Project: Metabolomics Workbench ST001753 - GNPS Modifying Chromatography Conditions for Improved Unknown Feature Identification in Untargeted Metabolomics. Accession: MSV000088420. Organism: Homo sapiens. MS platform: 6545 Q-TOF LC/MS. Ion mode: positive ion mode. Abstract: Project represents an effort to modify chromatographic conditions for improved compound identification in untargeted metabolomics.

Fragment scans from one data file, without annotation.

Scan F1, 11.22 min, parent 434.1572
(258.0110 100)
(184.0515 42)
(360.0829 19)
(434.1574 5)
(259.0125 5)
(240.1152 4)
(258.1231 3)
(256.0134 3)
(346.2118 2)
(166.0295 2)
(57.0340 2)
(172.9711 2)
(419.2325 2)
(257.0168 1)
(136.0470 1)
(416.1426 1)
(378.0909 1)
(219.1301 1)

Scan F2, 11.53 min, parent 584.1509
(276.0496 100)
(275.0432 55)
(584.1453 53)
(320.0410 43)
(394.0886 32)
(277.0433 32)
(234.0384 30)
(231.0136 23)
(496.1638 23)
(319.1536 22)
(288.1031 20)
(375.9456 19)
(562.7747 18)
(478.1569 18)
(412.0780 17)
(344.0783 16)
(285.1278 15)
(287.0984 15)
(450.0379 14)
(395.0771 14)
(84.0783 13)
(362.0797 12)

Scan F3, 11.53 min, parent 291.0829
(273.1213 100)
(227.1164 29)
(115.0068 23)
(91.0554 9)
(70.9808 8)
(189.0422 7)
(255.1085 7)
(203.0578 7)
(159.0306 6)
(232.0539 6)
(86.0048 5)
(245.1282 5)
(130.0505 4)
(113.0357 4)
(68.0485 4)
(137.0438 4)
(259.1089 3)
(255.9861 3)
(100.9917 3)
(175.1169 3)
(211.1158 3)
(129.1043 3)

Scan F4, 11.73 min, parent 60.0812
(44.0504 100)
(45.0580 27)
(43.0190 13)
(60.0812 6)

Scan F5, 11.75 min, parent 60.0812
(44.0501 100)
(45.0581 44)
(43.0187 24)
(42.0347 20)
(60.0819 15)
(42.2317 2)

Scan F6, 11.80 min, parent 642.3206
(642.3226 100)
(553.2711 71)
(535.2585 50)
(397.1841 43)
(326.1396 35)
(525.2767 32)
(480.7651 27)
(352.1571 27)
(367.0008 27)
(173.0908 22)
(528.2719 19)
(255.1487 19)
(413.2008 19)
(451.2289 18)
(374.1911 17)
(383.1631 14)
(436.1958 14)
(169.0594 14)
(336.1803 13)
(550.2606 13)
(407.1935 10)
(553.6999 8)

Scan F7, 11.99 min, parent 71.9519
(57.0578 100)
(44.0506 85)
(55.0547 61)
(56.0501 59)
(71.9525 44)
(42.0343 39)
(53.0386 15)
(43.0182 9)
(55.9346 7)
(41.0384 5)
(45.0338 2)
(55.9574 2)
(40.2397 2)
(40.2972 1)
(55.0820 1)
(53.0607 1)
(55.4485 1)

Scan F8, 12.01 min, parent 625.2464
(216.0943 100)
(188.1015 71)
(528.1723 33)
(313.1112 32)
(331.1216 32)
(373.0407 31)
(263.1023 31)
(461.1585 28)
(258.1055 25)
(410.1462 24)
(198.0822 22)
(607.2178 22)
(364.1510 20)
(227.0633 19)
(478.1958 19)
(295.1274 19)
(372.1117 18)
(608.2239 17)
(236.1075 15)
(120.0781 14)
(590.2200 14)
(562.2131 13)

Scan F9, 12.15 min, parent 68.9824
(41.0392 100)
(42.0343 42)
(68.9808 18)
(40.9875 16)
(41.0797 3)

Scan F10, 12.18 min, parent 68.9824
(41.0391 100)
(42.0356 64)
(49.9888 55)
(54.0337 52)
(41.0145 46)
(41.0021 30)
(50.0110 5)
(41.0624 2)

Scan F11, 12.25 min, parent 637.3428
(637.3403 100)
(509.2446 19)
(480.1825 6)
(587.2035 5)
(585.1355 5)
(230.1075 4)
(473.7538 3)
(600.0349 3)
(510.2502 3)
(344.1677 3)
(454.1598 3)
(327.1323 2)
(509.6182 1)
(463.2369 1)
(500.0429 1)
(225.1230 1)

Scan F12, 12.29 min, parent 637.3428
(637.3442 100)
(481.3398 23)
(251.0608 19)
(244.0940 18)
(509.2539 17)
(358.1422 14)
(538.8124 13)
(316.1660 12)
(561.7008 10)
(331.0454 9)
(628.7367 9)
(331.0042 8)
(584.2751 8)
(87.0519 7)
(505.6925 7)
(589.1438 5)
(290.9791 4)
(466.7515 4)
(491.1819 4)
(475.8969 1)
